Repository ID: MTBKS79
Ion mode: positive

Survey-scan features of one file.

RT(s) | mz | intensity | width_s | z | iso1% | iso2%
2876 | 725.496 | 1.1e4 | 20 | - | - | -
2878 | 382.029 | 3.2e4 | 18 | - | - | -
2878 | 117.589 | 1.5e4 | 51 | - | - | -
2878 | 703.214 | 1.4e4 | 14 | - | - | -
2878 | 725.476 | 1.1e4 | 16 | - | - | -
2878 | 717.531 | 1.1e4 | 20 | - | - | -
2878 | 235.186 | 1.0e4 | 10 | - | - | -
2880 | 710.450 | 8.5e3 | 20 | - | - | -
2882 | 309.997 | 2.6e4 | 16 | - | - | -
2882 | 608.267 | 1.0e4 | 56 | - | - | -
2884 | 657.412 | 9.7e3 | 27 | - | - | -
2886 | 266.232 | 2.1e4 | 39 | - | - | -
2886 | 716.598 | 1.4e4 | 54 | - | - | -
2886 | 1122.646 | 1.0e4 | 16 | - | - | -
2886 | 715.511 | 9.9e3 | 76 | - | - | -
2887 | 189.018 | 1.7e4 | 47 | - | - | -
2887 | 619.530 | 1.5e4 | 58 | - | - | -
2887 | 1101.614 | 1.4e4 | 35 | - | - | -
2887 | 304.636 | 9.1e3 | 70 | - | - | -
2889 | 327.271 | 2.8e4 | 31 | - | - | -
2889 | 716.584 | 2.8e4 | 52 | - | - | -
2893 | 716.534 | 3.6e4 | 52 | 1 | 42 | -
2893 | 1425.038 | 1.4e4 | 18 | - | - | -
2893 | 1065.638 | 1.1e4 | 23 | - | - | -
2893 | 726.527 | 1.0e4 | 14 | - | - | -
2895 | 470.357 | 1.3e4 | 18 | - | - | -
2895 | 1125.724 | 9.4e3 | 14 | - | - | -
2897 | 731.462 | 1.3e4 | 21 | - | - | -
2897 | 358.285 | 1.3e4 | 29 | - | - | -
2899 | 188.019 | 2.7e4 | 35 | - | - | -
2899 | 716.553 | 2.3e4 | 56 | - | - | -
2899 | 1324.841 | 1.5e4 | 35 | 1 | 62 | -
2899 | 1023.782 | 9.3e3 | 12 | - | - | -
2899 | 610.273 | 8.9e3 | 10 | - | - | -
2901 | 574.491 | 1.7e4 | 53 | - | - | -
2901 | 235.185 | 1.1e4 | 19 | - | - | -
2903 | 628.195 | 5.7e4 | 406 | - | - | -
2903 | 718.574 | 2.8e4 | 52 | - | - | -
2903 | 714.507 | 2.4e4 | 102 | - | - | -
2903 | 189.015 | 1.5e4 | 23 | - | - | -
2903 | 378.018 | 1.3e4 | 8 | - | - | -
2903 | 117.590 | 1.2e4 | 83 | - | - | -
2903 | 311.994 | 9.5e3 | 72 | - | - | -
2905 | 1085.695 | 1.2e4 | 16 | - | - | -
2907 | 382.029 | 3.0e4 | 27 | - | - | -
2907 | 376.022 | 1.8e4 | 44 | - | - | -
2909 | 609.269 | 2.4e4 | 31 | - | - | -
2909 | 1101.632 | 1.5e4 | 56 | - | - | -
2909 | 685.467 | 1.3e4 | 25 | - | - | -
2909 | 712.489 | 1.2e4 | 23 | - | - | -
2911 | 497.111 | 1.2e4 | 70 | - | - | -
2911 | 223.467 | 1.1e4 | 35 | - | - | -
2913 | 327.271 | 2.5e4 | 17 | - | - | -
2915 | 493.117 | 3.3e4 | 265 | - | - | -
2915 | 345.282 | 1.5e4 | 103 | - | - | -
2915 | 1065.637 | 1.3e4 | 19 | - | - | -
2915 | 117.590 | 1.1e4 | 65 | - | - | -
2917 | 266.232 | 1.6e4 | 19 | - | - | -
2917 | 561.818 | 1.5e4 | 74 | 2 | 69 | -
2917 | 551.424 | 1.5e4 | 48 | - | - | -
2917 | 189.020 | 1.4e4 | 37 | - | - | -
2917 | 703.214 | 1.1e4 | 34 | - | - | -
2918 | 117.589 | 1.5e4 | 28 | - | - | -
2918 | 1060.512 | 1.2e4 | 11 | - | - | -
2920 | 382.029 | 3.6e4 | 24 | - | - | -
2920 | 309.998 | 2.7e4 | 46 | - | - | -
2920 | 818.915 | 1.3e4 | 34 | - | - | -
2920 | 694.453 | 1.2e4 | 37 | - | - | -
2920 | 269.809 | 1.2e4 | 24 | - | - | -
2922 | 810.437 | 1.1e4 | 28 | - | - | -
2924 | 1101.614 | 1.3e4 | 30 | - | - | -
2926 | 551.853 | 1.5e4 | 24 | - | - | -
2926 | 712.488 | 1.0e4 | 13 | - | - | -
2926 | 1123.794 | 8.7e3 | 15 | - | - | -
2928 | 1115.849 | 1.1e4 | 22 | - | - | -
2930 | 266.232 | 1.9e4 | 31 | - | - | -
2930 | 539.623 | 1.2e4 | 13 | - | - | -
2932 | 601.425 | 2.1e4 | 28 | - | - | -
2933 | 630.191 | 1.1e4 | 146 | - | - | -
2935 | 1124.722 | 3.2e4 | 125 | - | - | -
2935 | 623.287 | 1.8e4 | 19 | - | - | -
2935 | 1153.153 | 1.6e4 | 26 | - | - | -
2935 | 377.047 | 1.3e4 | 27 | - | - | -
2937 | 188.018 | 2.6e4 | 54 | - | - | -
2937 | 1139.695 | 9.2e3 | 11 | - | - | -
2939 | 308.000 | 3.6e4 | 31 | - | - | -
2939 | 629.194 | 1.9e4 | 152 | - | - | -
2939 | 359.749 | 1.4e4 | 31 | - | - | -
2939 | 539.615 | 9.6e3 | 23 | - | - | -
2939 | 1119.768 | 8.8e3 | 26 | - | - | -
2941 | 188.017 | 2.2e4 | 51 | - | - | -
2943 | 327.271 | 2.7e4 | 27 | - | - | -
2943 | 380.039 | 2.2e4 | 18 | - | - | -
2943 | 269.811 | 1.3e4 | 25 | - | - | -
2943 | 1023.784 | 9.1e3 | 48 | - | - | -
2944 | 711.461 | 8.8e3 | 13 | - | - | -
2946 | 540.947 | 4.7e4 | 27 | - | - | -
2946 | 309.997 | 2.7e4 | 14 | - | - | -
2946 | 1140.700 | 8.5e3 | 35 | - | - | -
2948 | 782.570 | 5.4e4 | 131 | - | - | -
2948 | 541.281 | 1.9e4 | 16 | - | - | -
2948 | 1139.573 | 1.4e4 | 57 | - | - | -
2948 | 311.995 | 1.1e4 | 25 | - | - | -
2950 | 188.019 | 2.7e4 | 11 | - | - | -
2950 | 470.357 | 1.4e4 | 50 | - | - | -
2950 | 612.208 | 1.0e4 | 25 | - | - | -
2950 | 561.861 | 1.0e4 | 48 | - | - | -
2950 | 712.489 | 9.0e3 | 9 | - | - | -
2950 | 1024.785 | 8.6e3 | 18 | - | - | -
2951 | 551.853 | 1.2e4 | 40 | - | - | -
2951 | 699.496 | 1.0e4 | 15 | - | - | -
2953 | 783.574 | 2.5e4 | 107 | - | - | -
2953 | 683.464 | 1.2e4 | 42 | - | - | -
2953 | 609.238 | 1.0e4 | 13 | - | - | -
2953 | 1115.849 | 1.0e4 | 27 | - | - | -
2953 | 704.514 | 8.8e3 | 9 | - | - | -
2955 | 382.029 | 3.5e4 | 16 | - | - | -
2955 | 609.270 | 1.7e4 | 13 | - | - | -
2955 | 539.630 | 1.1e4 | 20 | - | - | -
2955 | 1014.790 | 1.1e4 | 16 | - | - | -
2955 | 1138.847 | 8.6e3 | 24 | - | - | -
2957 | 376.022 | 2.1e4 | 22 | - | - | -
2957 | 117.590 | 1.2e4 | 46 | - | - | -
2957 | 810.939 | 9.7e3 | 38 | - | - | -
2959 | 309.997 | 2.5e4 | 20 | - | - | -
2959 | 1140.577 | 1.3e4 | 63 | - | - | -
2959 | 235.165 | 1.2e4 | 56 | - | - | -
2959 | 1107.678 | 9.8e3 | 53 | - | - | -
2961 | 376.051 | 9.1e3 | 18 | - | - | -
2961 | 818.915 | 9.0e3 | 20 | - | - | -
2962 | 188.019 | 3.4e4 | 29 | - | - | -
2962 | 188.021 | 1.2e4 | 18 | - | - | -
2962 | 703.214 | 1.0e4 | 25 | - | - | -
2964 | 189.019 | 1.5e4 | 13 | - | - | -
2964 | 189.020 | 8.9e3 | 22 | - | - | -
2964 | 1139.695 | 8.9e3 | 29 | - | - | -
2968 | 403.233 | 3.8e4 | 6 | - | - | -
2968 | 1220.783 | 1.1e4 | 60 | - | - | -
2968 | 1123.792 | 9.3e3 | 35 | - | - | -
2968 | 1083.658 | 8.9e3 | 16 | - | - | -
2970 | 308.000 | 3.7e4 | 25 | - | - | -
2970 | 1184.168 | 3.2e4 | 37 | - | - | -
2970 | 380.037 | 2.9e4 | 27 | - | - | -
2970 | 378.018 | 1.8e4 | 18 | - | - | -
2970 | 1101.633 | 1.7e4 | 60 | - | - | -
2970 | 1118.764 | 1.5e4 | 62 | - | - | -
2970 | 1147.763 | 1.1e4 | 11 | - | - | -
2970 | 764.464 | 1.0e4 | 20 | - | - | -
2972 | 1355.780 | 5.4e4 | 40 | - | - | -
2972 | 749.511 | 2.8e4 | 31 | - | - | -
2972 | 1123.536 | 2.7e4 | 48 | - | - | -
2972 | 785.461 | 2.1e4 | 44 | - | - | -
2972 | 1431.980 | 1.1e4 | 22 | - | - | -
2972 | 380.025 | 1.1e4 | 15 | - | - | -
2972 | 609.238 | 9.9e3 | 11 | - | - | -
2972 | 1126.532 | 9.7e3 | 35 | - | - | -
2973 | 1219.779 | 2.4e4 | 141 | - | - | -
2973 | 779.551 | 1.2e4 | 29 | - | - | -
2973 | 769.472 | 1.2e4 | 14 | - | - | -
2973 | 610.273 | 1.0e4 | 16 | - | - | -
2975 | 1494.005 | 2.4e4 | 26 | 1 | 117 | -
2975 | 817.558 | 2.1e4 | 29 | - | - | -
2975 | 586.432 | 1.7e4 | 29 | - | - | -
2975 | 747.522 | 1.5e4 | 25 | - | - | -
2975 | 1134.746 | 1.4e4 | 22 | - | - | -
2975 | 1311.056 | 1.2e4 | 22 | - | - | -
2975 | 806.543 | 1.1e4 | 22 | - | - | -
2975 | 249.206 | 1.0e4 | 20 | - | - | -
2975 | 585.412 | 9.9e3 | 31 | - | - | -
2975 | 826.517 | 8.5e3 | 20 | - | - | -
2977 | 627.482 | 2.9e4 | 29 | - | - | -
2977 | 1102.636 | 1.2e4 | 90 | - | - | -
2977 | 1042.785 | 1.2e4 | 24 | - | - | -
2977 | 683.464 | 1.2e4 | 24 | - | - | -
2977 | 292.727 | 1.1e4 | 26 | - | - | -
2977 | 818.917 | 1.1e4 | 18 | - | - | -
2977 | 769.449 | 9.2e3 | 38 | - | - | -
2977 | 1114.731 | 9.0e3 | 46 | - | - | -
2979 | 764.492 | 5.9e4 | 38 | 1 | 47 | 14
2979 | 1356.784 | 5.2e4 | 37 | 1 | 46 | -
2979 | 864.584 | 4.0e4 | 27 | 1 | 84 | -
2979 | 802.560 | 3.2e4 | 98 | 1 | 49 | -
2979 | 1122.537 | 2.7e4 | 35 | - | - | -
2979 | 729.495 | 1.8e4 | 29 | - | - | -
2979 | 382.255 | 1.5e4 | 16 | - | - | -
2979 | 782.530 | 1.1e4 | 73 | - | - | -
2981 | 764.515 | 5.1e4 | 22 | 1 | 63 | -
2981 | 585.430 | 4.0e4 | 26 | - | - | -
2981 | 1218.777 | 3.5e4 | 166 | - | - | -
2981 | 309.998 | 2.9e4 | 18 | - | - | -
2981 | 585.472 | 2.6e4 | 27 | - | - | -
2981 | 1184.669 | 2.1e4 | 44 | - | - | -
2981 | 1124.534 | 2.0e4 | 31 | 1 | 71 | -
2981 | 764.568 | 1.6e4 | 46 | 1 | 79 | -
2981 | 1022.770 | 1.4e4 | 33 | - | - | -
2981 | 335.258 | 1.3e4 | 11 | - | - | -
2981 | 685.452 | 1.0e4 | 51 | - | - | -
2982 | 626.478 | 4.3e4 | 35 | - | - | -
2982 | 585.441 | 3.4e4 | 20 | 1 | 44 | -
2982 | 747.469 | 2.1e4 | 31 | 1 | 61 | -
